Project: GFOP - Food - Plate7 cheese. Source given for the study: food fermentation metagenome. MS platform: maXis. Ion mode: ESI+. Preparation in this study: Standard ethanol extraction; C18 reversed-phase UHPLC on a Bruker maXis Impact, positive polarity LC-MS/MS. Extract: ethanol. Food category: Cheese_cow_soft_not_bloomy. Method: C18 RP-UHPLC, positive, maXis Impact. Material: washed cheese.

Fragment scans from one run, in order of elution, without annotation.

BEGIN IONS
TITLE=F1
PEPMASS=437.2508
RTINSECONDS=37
70.0661 74
136.0797 93
147.0742 89
158.0935 75
169.1339 110
175.1178 250
185.1037 98
197.1300 86
239.1503 479
244.1289 337
256.1779 87
274.1852 999
275.1902 290
279.1314 116
321.1572 464
322.1633 77
338.1797 109
437.2513 948
END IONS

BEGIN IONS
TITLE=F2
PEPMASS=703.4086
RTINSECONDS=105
173.1233 27
201.1230 34
241.1328 67
302.1723 37
354.2039 28
441.2479 49
458.2741 41
459.2753 27
543.3620 47
571.3524 51
644.0112 121
686.3821 163
687.3859 93
703.4102 999
END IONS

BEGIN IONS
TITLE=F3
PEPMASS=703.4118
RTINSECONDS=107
173.1292 51
201.1264 45
241.1270 76
441.2477 51
458.2724 70
602.0203 28
644.0102 147
686.3892 80
703.4106 999
END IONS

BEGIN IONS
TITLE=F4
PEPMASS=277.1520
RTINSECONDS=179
92.0493 300
96.0674 49
108.0441 644
109.0493 61
110.0621 45
120.0783 86
122.0716 104
124.0869 999
125.0708 87
129.1066 73
156.0118 308
186.0330 122
204.0416 680
213.1153 266
END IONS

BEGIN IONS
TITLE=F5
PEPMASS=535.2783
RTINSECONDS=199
104.0527 315
110.0698 148
129.1015 999
130.0662 219
136.0751 169
165.0548 146
175.0888 462
182.0800 140
217.1328 160
226.1541 786
227.1562 120
231.1237 230
244.1640 110
249.0959 105
266.1603 254
310.1750 230
407.2292 279
408.2280 122
END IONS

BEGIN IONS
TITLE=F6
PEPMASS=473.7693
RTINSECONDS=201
84.0808 41
86.0967 40
119.0484 61
129.1012 260
132.1013 110
136.0748 999
137.0783 114
147.0433 117
169.1324 197
181.0961 200
197.1271 142
202.0856 54
203.1382 63
239.1493 96
240.1323 117
268.1652 103
292.1291 91
399.2588 85
END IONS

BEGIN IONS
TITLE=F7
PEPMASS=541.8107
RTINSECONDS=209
70.0656 46
105.0647 63
129.1012 88
130.0486 99
147.0756 338
169.1318 30
216.0971 153
216.1327 142
227.1014 93
244.1275 999
245.1307 115
297.1896 31
303.1289 58
431.2220 36
502.2982 35
512.2807 53
530.2900 123
531.2939 40
END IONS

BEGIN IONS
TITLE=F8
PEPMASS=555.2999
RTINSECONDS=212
101.0708 45
129.1018 165
132.1005 67
136.0748 999
137.0774 96
169.1329 110
197.1271 90
203.1368 55
230.1122 112
239.1130 57
239.1491 74
240.1331 88
292.1294 69
299.1370 238
367.2055 48
399.2578 73
455.1913 46
527.3529 52
END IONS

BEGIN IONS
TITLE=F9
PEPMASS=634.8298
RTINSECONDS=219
86.0962 231
133.0593 999
136.0744 499
137.0769 85
143.1189 218
185.1638 415
213.1584 204
214.1564 73
227.1095 96
229.1125 110
246.1436 166
348.1532 75
456.2902 253
457.2933 76
512.2619 85
512.7633 72
591.3545 79
619.3515 204
END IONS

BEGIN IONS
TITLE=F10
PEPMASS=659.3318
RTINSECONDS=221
70.0650 25
169.0946 22
171.1105 36
217.1305 207
218.1338 32
245.1103 999
246.1137 127
268.1619 109
316.1610 29
387.2339 48
392.1767 73
415.2286 45
489.2282 231
490.2313 68
560.2634 34
659.3311 47
END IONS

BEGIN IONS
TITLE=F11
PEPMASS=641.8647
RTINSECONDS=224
86.0955 26
129.1015 47
130.0473 36
147.0748 239
173.1263 152
198.1203 21
201.1206 80
216.0973 37
216.1306 37
227.0993 57
244.1261 999
245.1295 84
303.1266 24
398.2067 26
416.2070 24
440.2423 23
503.2364 26
631.3358 26
END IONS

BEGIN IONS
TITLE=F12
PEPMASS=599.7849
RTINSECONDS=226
70.0663 78
130.0484 73
136.0746 148
142.0851 148
157.0984 73
165.0538 89
182.0779 157
185.0898 89
187.1060 999
239.1024 109
244.1249 136
303.1512 86
359.6949 148
470.2292 98
492.7372 511
493.2416 367
493.7476 79
548.3540 73
END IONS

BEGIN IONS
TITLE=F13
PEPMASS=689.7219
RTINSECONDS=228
70.0665 60
129.1002 110
147.0755 227
173.1277 305
201.1228 139
216.1365 67
226.1162 144
227.1005 88
240.1314 64
243.1379 59
244.1266 999
245.1304 138
354.2107 75
425.2458 107
503.2433 68
504.2410 75
514.2802 61
524.3189 102
END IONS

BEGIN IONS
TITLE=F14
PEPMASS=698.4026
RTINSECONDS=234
183.1483 239
198.1220 125
211.1407 141
217.1147 174
226.1148 317
258.1046 134
339.1946 130
355.1573 433
454.2249 276
455.2363 111
468.2410 457
469.2361 128
539.3123 170
567.3081 361
568.3047 122
585.3201 343
586.3239 106
698.4020 999
END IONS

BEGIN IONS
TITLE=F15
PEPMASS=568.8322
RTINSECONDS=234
70.0657 86
129.1009 93
133.0593 72
169.1316 53
197.1269 46
198.1215 91
213.0851 170
226.1166 347
227.1181 39
230.1112 999
231.1149 123
243.1331 41
339.1999 202
340.2032 40
440.2478 49
468.2412 337
469.2430 92
553.3287 44
END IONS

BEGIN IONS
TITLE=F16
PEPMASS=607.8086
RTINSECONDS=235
86.0953 153
101.0699 209
129.1001 275
136.0737 999
165.0537 285
182.0788 401
226.1164 550
239.1492 269
240.1341 279
242.1484 175
247.1036 387
292.1266 619
293.1105 449
310.1377 162
387.2015 216
388.1971 139
389.1794 432
404.2239 431
END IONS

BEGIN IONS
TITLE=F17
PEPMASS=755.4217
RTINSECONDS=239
198.1213 96
226.1160 506
227.1187 63
355.1574 718
356.1601 132
426.2306 92
454.2251 453
455.2280 108
525.2612 216
526.2637 60
568.2930 92
585.3182 999
586.3206 319
587.3232 62
596.3340 85
624.3284 293
625.3312 107
755.4217 211
END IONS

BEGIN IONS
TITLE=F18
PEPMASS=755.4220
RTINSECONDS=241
198.1212 105
226.1160 555
227.1188 69
355.1574 760
356.1602 144
426.2306 98
454.2248 491
455.2284 114
497.2665 62
525.2612 215
568.2940 89
585.3182 999
586.3206 325
587.3229 61
596.3334 87
624.3281 285
625.3308 106
755.4221 176
END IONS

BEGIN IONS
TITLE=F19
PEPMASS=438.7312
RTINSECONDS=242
70.0657 47
84.0805 97
104.0514 47
129.1010 84
132.0790 65
144.0784 72
146.0585 268
159.0898 216
181.1310 63
183.1476 91
185.0906 39
188.0683 999
189.0712 121
205.0952 155
212.1374 49
331.1937 65
374.2335 52
386.2369 94
END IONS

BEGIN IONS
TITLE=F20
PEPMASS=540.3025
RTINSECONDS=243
86.0951 102
141.1015 97
155.1162 221
167.1165 87
183.1112 148
183.1482 146
200.1364 700
201.1402 90
211.1420 105
215.1361 999
216.1385 143
228.1306 116
308.1939 166
340.1570 132
391.2300 119
409.2399 170
426.2615 90
537.2986 121
END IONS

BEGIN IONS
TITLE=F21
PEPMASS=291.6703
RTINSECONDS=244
70.0634 32
86.0965 36
103.0524 77
112.0851 100
115.0847 41
120.0795 999
121.0824 60
157.1050 32
166.0837 46
185.1011 93
194.1161 77
211.1400 45
217.1282 37
242.1253 31
253.1627 363
254.1612 43
259.1497 50
270.1915 46
END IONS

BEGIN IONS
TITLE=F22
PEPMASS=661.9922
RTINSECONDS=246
120.0783 197
147.0744 220
244.1261 823
245.1293 87
269.1060 224
278.1472 149
296.1573 165
341.1782 999
342.1806 170
380.1661 211
380.6681 87
395.2246 125
397.1589 140
471.2376 85
485.2322 190
623.8027 81
631.2665 83
632.8098 116
END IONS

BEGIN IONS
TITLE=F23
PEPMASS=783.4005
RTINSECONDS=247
136.0739 250
147.0743 155
217.1310 371
218.1337 56
227.1005 53
235.1412 274
244.1261 999
245.1271 323
263.1359 199
360.1878 91
502.2718 65
530.2765 116
530.7768 86
652.3362 251
652.8369 209
653.3411 83
703.3447 51
783.4013 92
END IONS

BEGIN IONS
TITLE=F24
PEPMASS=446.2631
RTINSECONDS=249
70.0659 200
86.0947 132
101.0694 103
183.1471 190
198.1208 156
211.1420 177
226.1151 536
229.1518 999
230.1571 157
243.1055 149
312.1630 125
321.1883 123
326.2046 332
339.1994 164
340.1568 779
341.1609 165
408.2191 135
425.2468 290
END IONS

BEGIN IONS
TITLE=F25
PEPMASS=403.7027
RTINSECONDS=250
70.0651 159
103.0533 42
120.0789 999
121.0821 92
141.1001 141
169.0947 146
217.1306 272
218.1331 36
219.1460 485
220.1489 82
222.1252 40
245.1108 391
246.1142 48
247.1404 304
248.1433 52
300.1663 77
318.1769 75
321.1922 45
END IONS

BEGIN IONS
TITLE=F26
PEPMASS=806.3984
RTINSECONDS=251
120.0790 72
169.0948 60
217.1306 139
219.1461 74
245.1105 999
246.1137 121
247.1405 106
316.1617 91
318.1768 92
392.1785 106
415.2290 74
489.2285 478
490.2315 136
534.3009 67
560.2646 169
561.2673 56
562.2944 108
806.3986 203
END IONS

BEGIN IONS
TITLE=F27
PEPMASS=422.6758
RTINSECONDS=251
120.0791 999
121.0811 128
222.0990 227
236.1040 113
278.1115 110
287.1277 215
326.1413 251
335.1527 498
335.6526 141
349.1468 124
349.6504 106
358.1549 888
358.6575 508
359.1566 126
399.6734 382
400.1756 234
413.6714 87
422.6765 332
END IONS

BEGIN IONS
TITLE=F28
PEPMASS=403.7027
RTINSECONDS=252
70.0653 177
120.0790 999
121.0824 109
141.1000 149
148.0586 34
169.0945 177
217.1302 281
218.1332 34
219.1460 459
220.1496 64
222.1230 34
245.1112 329
246.1153 46
247.1408 274
248.1441 52
296.1573 33
300.1655 70
318.1783 69
END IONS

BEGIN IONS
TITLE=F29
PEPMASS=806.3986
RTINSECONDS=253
120.0794 71
169.0949 65
217.1306 140
219.1460 79
245.1104 999
246.1134 124
247.1404 115
316.1623 87
318.1771 85
392.1781 97
415.2289 61
489.2284 364
490.2317 103
534.3013 52
560.2639 132
561.2681 46
562.2943 80
806.4003 137
END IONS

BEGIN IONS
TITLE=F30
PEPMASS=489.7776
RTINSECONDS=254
70.0646 121
86.0953 121
173.1255 617
198.1201 158
226.1148 696
227.1179 103
229.1509 999
230.1535 150
243.1052 120
312.1615 105
326.2025 577
327.2061 114
340.1565 951
341.1598 217
425.2448 194
437.2083 107
453.2388 371
454.2419 102
END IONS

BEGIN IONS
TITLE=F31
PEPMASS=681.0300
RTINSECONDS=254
101.0693 133
136.0736 999
155.0793 325
181.0944 127
183.1462 306
211.1412 236
240.1668 134
249.1557 707
266.1094 195
268.1614 260
277.1503 205
310.2075 176
351.1985 357
367.2274 151
379.1929 145
521.7688 221
522.2670 152
644.3745 192
END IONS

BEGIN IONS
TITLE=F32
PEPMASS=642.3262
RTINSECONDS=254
86.0955 175
101.0692 138
136.0733 999
155.0792 329
175.1159 183
183.1463 329
211.1413 171
240.1670 148
249.1558 639
266.1081 159
268.1607 258
277.1501 205
351.1972 319
367.2280 126
379.1921 148
464.7477 309
465.2488 140
530.3351 258
END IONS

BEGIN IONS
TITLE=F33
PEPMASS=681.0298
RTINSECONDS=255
86.0947 155
101.0694 217
136.0732 999
155.0787 444
183.1464 394
186.0850 148
211.1400 211
249.1565 715
266.1107 170
268.1617 327
277.1506 200
292.1229 193
351.2006 366
367.2283 223
379.1921 193
521.7597 203
635.3287 144
644.3763 230
END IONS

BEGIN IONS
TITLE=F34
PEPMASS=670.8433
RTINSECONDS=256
136.0736 208
173.1258 654
201.1208 999
202.1224 101
217.1305 176
235.1393 104
245.1230 166
270.1152 382
300.1868 454
337.2187 189
365.2087 102
480.2480 106
521.2547 145
537.2728 142
622.0153 102
623.0247 103
634.3232 679
635.3266 205
END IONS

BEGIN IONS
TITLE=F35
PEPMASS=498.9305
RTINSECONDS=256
120.0787 999
129.0983 273
141.1014 274
169.0933 118
173.1246 508
186.1205 216
217.1311 243
219.1449 365
226.1154 260
227.0988 257
229.1510 268
247.1383 147
326.1627 146
326.2026 129
340.1557 120
348.1859 137
400.7101 130
447.2272 174
END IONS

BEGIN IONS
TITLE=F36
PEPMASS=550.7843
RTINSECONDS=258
70.0651 93
133.0584 68
136.0733 261
155.0787 230
183.1462 174
213.0836 151
217.1300 185
230.1101 999
231.1126 121
235.1403 199
240.1676 71
245.1249 138
252.1303 154
263.1345 119
337.2185 416
338.2209 90
365.2129 257
399.1970 115
END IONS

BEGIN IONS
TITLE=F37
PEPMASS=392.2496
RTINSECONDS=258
84.0449 40
86.0956 251
87.0996 29
102.0534 26
120.0784 999
121.0813 92
129.0645 47
132.1012 53
136.0741 461
147.0735 32
197.1215 30
215.1353 26
233.1610 197
242.1472 23
245.1834 48
249.1540 151
277.1462 66
END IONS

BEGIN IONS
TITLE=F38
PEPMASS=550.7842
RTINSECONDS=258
70.0651 120
133.0586 86
136.0736 339
155.0789 289
183.1462 215
213.0838 180
217.1303 212
230.1099 999
231.1126 121
235.1409 212
240.1670 77
245.1250 173
252.1304 170
263.1346 117
337.2187 419
338.2218 90
365.2130 253
399.1968 122
END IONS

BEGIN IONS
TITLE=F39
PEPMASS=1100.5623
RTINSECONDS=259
230.1101 96
245.1251 47
263.1349 44
337.2192 141
360.1869 55
365.2134 287
366.2163 57
440.2444 52
594.3168 887
595.3193 289
596.3215 56
609.3314 131
610.3337 41
838.4352 315
839.4379 144
871.4601 148
872.4632 78
1100.5630 999
END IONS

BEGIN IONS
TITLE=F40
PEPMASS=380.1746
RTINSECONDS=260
72.0803 115
91.0525 95
119.0467 88
136.0732 999
137.0771 100
272.1304 342
276.1134 83
300.1369 98
301.1381 117
310.1451 393
319.1487 153
338.1497 84
345.6653 252
346.1658 104
359.6581 98
360.1615 102
372.6703 115
373.1709 118
END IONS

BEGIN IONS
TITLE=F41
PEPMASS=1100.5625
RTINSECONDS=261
230.1100 124
245.1244 56
263.1339 48
337.2188 170
360.1875 66
365.2132 347
366.2169 62
440.2441 60
577.2924 48
594.3160 956
595.3195 287
596.3214 61
609.3307 130
838.4343 330
839.4369 150
871.4594 151
872.4640 75
1100.5627 999
END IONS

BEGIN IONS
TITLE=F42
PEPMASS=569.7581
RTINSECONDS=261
120.0784 129
136.0736 361
169.1317 100
376.2189 140
394.1894 237
394.6908 100
430.1794 110
441.2083 633
441.7102 350
442.2044 98
473.2680 460
512.7336 105
525.2527 999
525.7535 684
526.2565 219
561.2429 325
561.7453 289
569.7582 288
END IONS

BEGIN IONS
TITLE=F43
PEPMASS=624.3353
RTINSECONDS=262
86.0954 49
156.0993 26
183.1102 103
201.1202 351
202.1234 37
211.1040 42
228.1300 51
229.1145 122
244.0892 50
322.1827 59
357.1729 26
358.1304 26
435.2652 46
477.9811 36
539.9984 104
548.3474 37
558.0089 36
622.0195 999
END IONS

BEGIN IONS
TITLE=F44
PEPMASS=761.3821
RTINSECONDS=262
120.0788 299
159.1102 355
269.1028 386
295.1353 375
323.1661 589
380.1661 484
392.1871 999
397.1596 403
410.1963 385
485.2334 483
485.7352 277
640.3560 444
673.3328 395
682.3405 440
682.8394 351
747.8599 425
748.3608 323
759.3249 249
END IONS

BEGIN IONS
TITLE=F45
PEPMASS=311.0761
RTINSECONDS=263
92.0482 215
108.0428 354
109.0468 38
110.0603 37
125.0570 38
127.0472 36
141.0505 45
154.0589 119
155.0668 74
156.0088 366
156.0744 999
157.0119 25
157.0762 67
173.0557 92
218.0195 66
230.0778 33
245.1004 89
311.0755 151
END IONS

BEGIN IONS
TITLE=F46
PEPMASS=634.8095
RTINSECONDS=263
70.0651 75
136.0733 71
228.1309 86
229.0884 54
233.1251 103
243.1046 92
261.1201 57
279.1292 999
280.1328 166
340.1194 42
342.1730 66
357.1462 110
359.1978 71
390.1707 50
470.2285 79
504.2117 65
600.2681 56
617.2936 107
END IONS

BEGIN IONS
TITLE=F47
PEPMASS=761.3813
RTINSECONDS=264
120.0783 372
159.1096 380
269.1025 469
295.1350 351
323.1657 599
380.1669 490
392.1867 999
397.1602 431
410.1968 530
485.2317 499
485.7356 360
640.3581 504
673.3294 399
682.3394 424
682.8427 367
747.8582 455
748.3607 357
759.3259 307
END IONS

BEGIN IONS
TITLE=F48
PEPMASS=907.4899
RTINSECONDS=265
101.0694 129
136.0730 425
183.1462 127
211.1405 138
217.1147 999
249.1557 570
250.1577 113
268.1616 121
277.1500 282
292.1253 137
312.1871 173
318.1617 282
351.1973 132
405.2073 282
462.2279 169
528.2952 337
815.4423 144
907.4888 460
END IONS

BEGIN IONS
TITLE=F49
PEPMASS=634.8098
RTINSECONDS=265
70.0657 63
120.0795 55
136.0730 97
228.1298 81
233.1236 111
243.1039 65
279.1295 999
280.1319 132
325.1433 43
342.1713 72
357.1458 82
359.1997 77
390.1678 65
470.2301 53
487.1883 44
504.2066 60
617.2917 93
618.3019 43
END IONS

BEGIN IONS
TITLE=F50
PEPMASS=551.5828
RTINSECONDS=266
86.0953 299
115.0849 87
129.1006 206
136.0735 999
137.0751 105
193.0945 466
198.1184 69
215.1344 89
221.0882 118
226.1152 163
242.1468 107
243.1304 154
249.1534 108
258.1025 69
260.1548 77
334.1705 70
340.1787 148
357.2057 197
END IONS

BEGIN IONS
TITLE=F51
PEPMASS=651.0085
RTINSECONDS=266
70.0651 77
120.0787 999
121.0818 96
129.1001 121
141.0997 147
169.0943 202
186.1207 69
199.1048 166
217.1302 350
219.1456 953
220.1488 156
227.0990 379
245.1248 158
247.1399 474
248.1436 87
318.1760 79
326.1666 190
544.9518 74
END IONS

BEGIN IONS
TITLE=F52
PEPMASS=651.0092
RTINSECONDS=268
70.0652 72
120.0788 999
121.0824 105
129.1011 89
141.0995 146
169.0946 239
186.1207 70
199.1047 140
217.1302 330
219.1459 938
220.1488 160
227.0993 367
245.1243 169
247.1402 502
248.1431 71
318.1766 67
326.1671 209
544.9506 61
END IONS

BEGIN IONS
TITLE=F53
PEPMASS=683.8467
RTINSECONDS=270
120.0790 604
129.1005 204
169.0952 166
186.1215 153
217.1305 325
219.1463 999
220.1487 152
227.0992 320
245.1239 209
247.1409 686
318.1775 171
326.1667 284
333.1776 140
403.2047 125
473.2340 122
480.2407 162
525.2625 150
560.7803 165
END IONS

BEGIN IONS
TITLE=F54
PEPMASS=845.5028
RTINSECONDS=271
183.1471 150
187.1054 101
211.1413 248
242.1454 122
292.1251 129
324.2260 94
339.1980 446
452.2812 379
502.2599 189
504.2751 89
587.3478 102
601.3307 108
615.3408 352
616.3465 117
714.4120 252
715.4124 141
732.4229 96
845.5047 999
END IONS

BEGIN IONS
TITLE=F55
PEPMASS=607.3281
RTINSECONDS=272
70.0649 69
133.0598 59
136.0741 175
155.0800 134
183.1477 161
185.1626 167
213.0844 127
213.1576 163
217.1310 112
230.1106 999
231.1127 111
245.1259 107
252.1320 97
337.2201 271
338.2218 58
365.2146 225
399.1993 79
594.3204 80
END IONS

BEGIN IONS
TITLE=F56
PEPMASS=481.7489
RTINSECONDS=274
120.0794 999
121.0820 121
143.1152 101
171.1134 64
199.1062 182
217.1303 358
218.1332 58
223.1082 161
227.1017 381
228.0999 45
245.1263 325
268.1654 43
273.1599 49
298.1705 68
326.1681 195
374.1680 70
471.2209 77
472.2245 80
END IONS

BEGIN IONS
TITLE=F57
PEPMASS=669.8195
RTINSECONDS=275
129.1006 94
136.0752 119
173.1241 117
229.1531 98
376.2149 131
473.2730 492
474.2731 113
541.2677 185
541.7687 188
622.0253 999
623.0280 138
625.3151 224
625.8171 208
661.3069 149
661.7973 138
662.3013 138
666.3654 162
669.8200 263
END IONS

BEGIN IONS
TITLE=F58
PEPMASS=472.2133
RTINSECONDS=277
120.0802 304
166.0852 76
262.1236 63
275.1256 91
284.1312 72
285.1255 162
317.1357 103
319.1442 51
326.1419 999
327.1458 107
340.1397 167
341.1437 45
349.1469 112
375.6785 50
389.6721 45
398.6785 247
399.1800 129
472.2141 219
END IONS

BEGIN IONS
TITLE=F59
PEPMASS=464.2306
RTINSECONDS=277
70.0667 137
72.0818 188
120.0798 999
143.1167 565
166.0856 241
171.1111 149
199.1083 366
217.1314 587
227.1010 684
228.1042 120
245.1271 331
287.1368 96
326.1435 597
340.1363 120
349.1428 110
366.1598 168
379.1802 141
398.6807 211
END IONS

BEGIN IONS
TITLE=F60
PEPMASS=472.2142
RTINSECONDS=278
120.0797 317
222.1020 42
262.1264 47
275.1290 51
284.1318 72
285.1291 87
317.1365 80
319.0957 43
319.1535 46
326.1429 999
327.1432 56
340.1378 123
341.1463 46
349.1476 124
375.6802 58
398.6789 196
399.1812 155
472.2097 184
END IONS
